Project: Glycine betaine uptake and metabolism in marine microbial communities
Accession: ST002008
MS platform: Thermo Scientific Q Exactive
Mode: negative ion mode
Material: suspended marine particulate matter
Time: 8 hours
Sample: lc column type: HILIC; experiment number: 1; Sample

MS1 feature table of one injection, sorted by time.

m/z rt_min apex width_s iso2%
213.089 15.76 2.2e5 6 -
210.078 15.76 2.2e5 7 -
160.062 15.76 2.2e5 9 -
225.089 15.76 2.2e5 7 -
158.046 15.76 2.2e5 7 -
191.057 15.76 2.1e5 6 -
196.062 15.76 2.0e5 12 -
183.067 15.76 1.9e5 10 -
174.066 15.76 1.9e5 14 -
80.010 15.76 1.7e5 59 -
243.100 15.76 1.6e5 6 -
134.981 15.76 1.5e5 18 -
239.105 15.76 1.3e5 7 -
158.071 15.76 1.0e5 8 -
158.035 15.76 9.4e4 7 -
141.000 15.77 1.0e5 19 -
159.030 15.77 9.7e4 4 -
217.072 15.79 1.1e5 8 -
100.039 15.83 1.8e5 43 -
105.935 15.83 9.2e4 17 -
60.978 15.87 1.5e5 6 -
76.969 15.88 1.5e5 43 -
115.029 15.88 9.3e4 9 -
60.869 15.90 6.7e5 11 -
188.954 15.91 1.6e5 46 -
188.057 15.91 1.0e5 6 -
205.159 15.93 2.1e5 43 -
227.828 15.94 2.1e5 7 -
272.924 15.94 1.2e5 10 -
61.998 15.97 1.7e5 7 -
213.073 15.97 1.3e5 5 -
112.998 15.99 2.0e5 36 -
339.904 15.99 2.0e5 37 -
166.053 15.99 1.4e5 26 -
253.902 15.99 1.3e5 8 -
140.045 15.99 1.1e5 7 -
115.039 16.01 1.5e5 19 -
63.999 16.01 1.3e5 11 -
61.017 16.02 5.7e5 13 -
137.939 16.02 1.6e5 39 -
138.019 16.02 1.0e5 7 -
227.831 16.04 2.2e5 36 -
94.029 16.04 1.7e5 30 -
123.901 16.07 1.3e5 34 -
89.023 16.07 1.2e5 7 -
130.040 16.10 8.7e5 9 -
157.051 16.10 8.0e5 9 -
159.067 16.10 6.7e5 11 -
133.051 16.10 6.4e5 9 -
175.062 16.10 6.3e5 8 -
132.983 16.10 4.8e5 64 -
119.024 16.10 3.7e5 8 -
178.061 16.10 1.8e5 9 -
185.082 16.10 1.7e5 12 -
120.019 16.10 1.4e5 8 -
164.045 16.10 1.3e5 6 -
60.869 16.13 7.4e5 12 -
90.008 16.13 4.5e5 16 -
121.039 16.13 4.1e5 15 -
191.093 16.13 1.7e5 19 -
174.066 16.13 1.6e5 13 -
150.030 16.13 1.6e5 10 -
272.924 16.15 1.6e5 19 -
171.067 16.16 7.7e5 8 -
228.089 16.16 2.6e5 7 -
210.078 16.16 2.6e5 10 -
116.024 16.16 2.5e5 9 -
201.078 16.16 2.4e5 9 -
205.073 16.16 1.6e5 7 -
200.093 16.18 1.2e5 9 -
188.954 16.18 1.2e5 18 -
110.043 16.18 1.0e5 7 -
134.981 16.19 1.2e5 13 -
101.034 16.19 1.1e5 12 -
76.003 16.21 2.6e5 8 -
113.034 16.21 1.8e5 20 -
100.039 16.21 1.7e5 15 -
100.003 16.21 1.4e5 18 -
110.023 16.21 1.3e5 11 -
88.039 16.21 1.2e5 18 -
166.053 16.23 1.1e5 7 -
60.957 16.24 3.1e5 16 -
135.944 16.24 2.8e5 37 -
138.066 16.26 3.2e5 9 -
69.008 16.26 2.1e5 10 -
134.071 16.26 2.0e5 16 -
140.045 16.26 1.6e5 8 -
108.055 16.26 1.5e5 10 -
133.984 16.26 1.1e5 6 -
163.062 16.27 7.8e5 4 -
136.050 16.27 7.8e5 14 -
152.045 16.27 2.0e5 13 -
112.039 16.27 1.2e5 13 -
60.983 16.29 9.9e5 9 -
61.017 16.30 8.0e5 6 -
60.869 16.30 6.9e5 8 -
105.935 16.30 1.4e5 4 -
171.138 16.33 1.4e5 22 -
256.911 16.35 1.6e5 29 -
60.869 16.38 6.8e5 6 -
138.019 16.38 1.4e5 38 -
66.008 16.40 6.6e5 7 -
67.029 16.40 2.8e5 7 -
61.004 16.40 1.9e5 8 -
179.057 16.40 1.7e5 6 -
61.002 16.41 9.0e5 8 -
96.008 16.41 1.4e5 20 -
164.046 16.43 1.9e5 9 -
165.018 16.43 1.6e5 28 -
164.082 16.43 1.0e5 8 -
85.028 16.44 9.7e4 12 -
60.869 16.46 5.9e5 20 -
140.964 16.46 3.0e5 81 -
61.027 16.47 3.1e5 31 -
134.981 16.47 1.5e5 42 -
227.832 16.47 1.5e5 5 -
80.010 16.49 1.6e5 33 -
94.992 16.51 1.0e5 8 -
117.018 16.52 1.5e5 7 -
115.039 16.54 1.7e5 44 -
72.992 16.54 1.0e5 6 -
122.035 16.55 9.5e5 6 -
134.035 16.55 9.5e5 6 -
118.040 16.55 8.9e5 7 -
133.051 16.55 7.8e5 6 -
90.008 16.55 7.4e5 5 -
175.062 16.55 6.7e5 7 -
202.073 16.55 4.2e5 14 -
144.056 16.55 4.2e5 7 -
146.071 16.55 3.3e5 22 -
201.077 16.55 3.1e5 26 -
210.078 16.55 2.9e5 10 -
89.013 16.55 2.9e5 10 -
133.040 16.55 2.7e5 9 -
183.067 16.55 2.7e5 11 -
227.828 16.55 2.4e5 17 -
135.055 16.55 2.4e5 23 -
184.062 16.55 2.3e5 13 -
174.066 16.55 2.3e5 24 -
96.055 16.55 2.2e5 11 -
203.093 16.55 2.0e5 12 -
101.034 16.55 1.1e5 10 -
214.080 16.57 2.3e5 15 -
76.969 16.60 1.3e5 8 -
222.914 16.60 1.1e5 9 -
61.005 16.62 2.4e5 15 -
256.946 16.62 1.0e5 12 -
157.051 16.65 9.9e5 8 -
107.024 16.65 9.9e5 5 -
108.019 16.65 9.5e5 5 -
130.040 16.65 8.9e5 8 -
159.067 16.65 8.9e5 4 -
90.008 16.65 8.5e5 5 -
65.997 16.65 8.5e5 7 -
124.050 16.65 8.4e5 5 -
110.035 16.65 8.3e5 6 -
123.055 16.65 8.3e5 4 -
175.062 16.65 8.0e5 13 -
147.067 16.65 6.9e5 9 -
93.008 16.65 6.9e5 8 -
162.066 16.65 6.3e5 16 -
111.055 16.65 6.3e5 4 -
99.019 16.65 6.2e5 4 -
189.077 16.65 6.0e5 5 -
149.046 16.65 5.7e5 5 -
69.008 16.65 5.5e5 11 -
125.034 16.65 4.9e5 12 -
97.039 16.65 4.9e5 6 -
187.062 16.65 4.9e5 11 -
111.019 16.65 4.8e5 7 -
161.046 16.65 4.8e5 16 -
67.029 16.65 4.7e5 10 -
173.082 16.65 4.7e5 10 -
116.024 16.65 4.4e5 27 -
138.066 16.65 4.2e5 10 -
172.062 16.65 4.1e5 15 -
166.061 16.65 3.7e5 23 -
160.051 16.65 3.6e5 14 -
113.034 16.65 3.2e5 6 -
117.019 16.65 3.1e5 8 -
61.036 16.65 3.1e5 68 -
134.071 16.65 3.1e5 10 -
96.008 16.65 3.0e5 11 -
94.028 16.65 2.8e5 12 -
135.030 16.65 2.6e5 9 -
140.045 16.65 2.6e5 15 -
196.062 16.65 2.1e5 15 -
228.089 16.65 2.1e5 29 -
161.082 16.65 2.0e5 15 -
138.030 16.65 1.9e5 6 -
123.019 16.65 1.9e5 28 -
135.067 16.65 1.7e5 15 -
188.954 16.65 1.3e5 39 -
265.910 16.66 1.4e5 20 -
60.957 16.69 3.3e5 36 -
191.093 16.69 2.0e5 27 -
171.067 16.71 9.1e5 13 -
186.078 16.71 6.3e5 9 -
198.078 16.71 3.3e5 8 -
133.059 16.71 1.8e5 24 -
